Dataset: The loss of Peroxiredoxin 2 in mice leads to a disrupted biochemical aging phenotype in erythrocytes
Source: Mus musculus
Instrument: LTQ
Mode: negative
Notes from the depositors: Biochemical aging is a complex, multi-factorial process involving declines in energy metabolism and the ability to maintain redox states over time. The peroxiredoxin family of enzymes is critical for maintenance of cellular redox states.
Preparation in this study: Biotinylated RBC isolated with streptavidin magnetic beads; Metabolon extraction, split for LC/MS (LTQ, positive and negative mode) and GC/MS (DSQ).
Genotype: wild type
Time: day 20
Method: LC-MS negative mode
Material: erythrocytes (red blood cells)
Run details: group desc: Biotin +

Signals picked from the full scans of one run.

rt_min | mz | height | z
5.37 | 408.3 | 7.0e3 | -
5.37 | 188.2 | 5.1e3 | -
5.37 | 370.4 | 4.6e3 | -
5.37 | 847.5 | 4.2e3 | -
5.37 | 623.6 | 3.5e3 | -
5.37 | 887.0 | 2.7e3 | -
5.38 | 437.4 | 1.0e4 | -
5.38 | 265.3 | 1.0e4 | -
5.38 | 316.4 | 8.5e3 | -
5.38 | 763.5 | 7.4e3 | -
5.38 | 636.4 | 6.1e3 | -
5.38 | 657.2 | 5.0e3 | -
5.38 | 871.0 | 3.5e3 | -
5.38 | 740.6 | 2.6e3 | -
5.38 | 652.1 | 2.6e3 | -
5.38 | 238.4 | 2.6e3 | -
5.38 | 563.5 | 2.5e3 | -
5.38 | 673.4 | 2.2e3 | -
5.39 | 457.2 | 1.2e4 | -
5.39 | 527.4 | 1.1e4 | -
5.39 | 328.5 | 8.7e3 | -
5.39 | 374.4 | 7.8e3 | -
5.39 | 588.5 | 7.6e3 | -
5.39 | 407.4 | 7.5e3 | -
5.39 | 720.6 | 6.0e3 | -
5.39 | 652.9 | 5.8e3 | -
5.39 | 272.4 | 5.8e3 | -
5.39 | 862.5 | 5.3e3 | -
5.39 | 655.5 | 4.7e3 | -
5.39 | 530.5 | 4.6e3 | -
5.39 | 662.6 | 3.6e3 | -
5.39 | 224.3 | 3.6e3 | -
5.39 | 547.4 | 3.0e3 | -
5.39 | 670.3 | 2.8e3 | -
5.39 | 202.4 | 2.6e3 | -
5.39 | 534.6 | 2.4e3 | -
5.39 | 456.2 | 1.2e4 | -
5.39 | 619.3 | 1.0e4 | -
5.39 | 324.6 | 9.5e3 | -
5.39 | 528.4 | 8.6e3 | -
5.39 | 857.6 | 8.1e3 | -
5.39 | 365.4 | 8.1e3 | -
5.39 | 451.3 | 7.6e3 | -
5.39 | 554.6 | 6.4e3 | -
5.39 | 412.3 | 5.6e3 | -
5.39 | 422.3 | 5.3e3 | -
5.39 | 532.3 | 4.3e3 | -
5.39 | 807.7 | 4.0e3 | -
5.39 | 486.5 | 3.9e3 | -
5.39 | 595.3 | 3.9e3 | -
5.39 | 524.3 | 3.3e3 | -
5.40 | 477.6 | 1.0e4 | -
5.40 | 418.4 | 9.3e3 | -
5.40 | 520.5 | 7.1e3 | -
5.40 | 467.4 | 6.9e3 | -
5.40 | 822.2 | 5.8e3 | -
5.40 | 778.4 | 4.4e3 | -
5.40 | 715.7 | 4.3e3 | -
5.40 | 432.2 | 3.7e3 | -
5.40 | 232.2 | 3.5e3 | -
5.40 | 525.4 | 3.2e3 | -
5.40 | 426.4 | 8.1e3 | -
5.40 | 261.3 | 6.7e3 | -
5.40 | 416.3 | 6.0e3 | -
5.40 | 531.6 | 5.8e3 | -
5.40 | 458.3 | 4.5e3 | -
5.40 | 515.3 | 4.4e3 | -
5.40 | 663.6 | 3.4e3 | -
5.40 | 631.4 | 3.1e3 | -
5.41 | 455.3 | 1.2e4 | -
5.41 | 389.3 | 1.0e4 | -
5.41 | 390.3 | 8.2e3 | -
5.41 | 393.2 | 7.4e3 | -
5.41 | 465.4 | 6.7e3 | -
5.41 | 335.4 | 6.7e3 | -
5.41 | 519.5 | 6.6e3 | -
5.41 | 535.3 | 6.2e3 | -
5.41 | 551.0 | 4.6e3 | -
5.41 | 885.6 | 4.4e3 | -
5.41 | 587.4 | 3.9e3 | -
5.41 | 216.3 | 3.4e3 | -
5.42 | 235.2 | 1.2e4 | 1
5.42 | 762.5 | 1.1e4 | -
5.42 | 456.5 | 7.9e3 | -
5.42 | 566.7 | 4.9e3 | -
5.42 | 526.9 | 4.6e3 | -
5.42 | 436.3 | 4.4e3 | -
5.42 | 809.3 | 4.1e3 | -
5.42 | 562.6 | 3.8e3 | -
5.42 | 529.5 | 3.5e3 | -
5.42 | 691.8 | 3.2e3 | -
5.42 | 499.3 | 9.8e3 | -
5.42 | 723.7 | 8.8e3 | -
5.42 | 392.2 | 8.5e3 | -
5.42 | 432.6 | 7.7e3 | -
5.42 | 555.5 | 7.6e3 | -
5.42 | 634.7 | 7.3e3 | -
5.42 | 431.4 | 7.3e3 | -
5.42 | 443.3 | 7.1e3 | -
5.42 | 885.0 | 6.3e3 | -
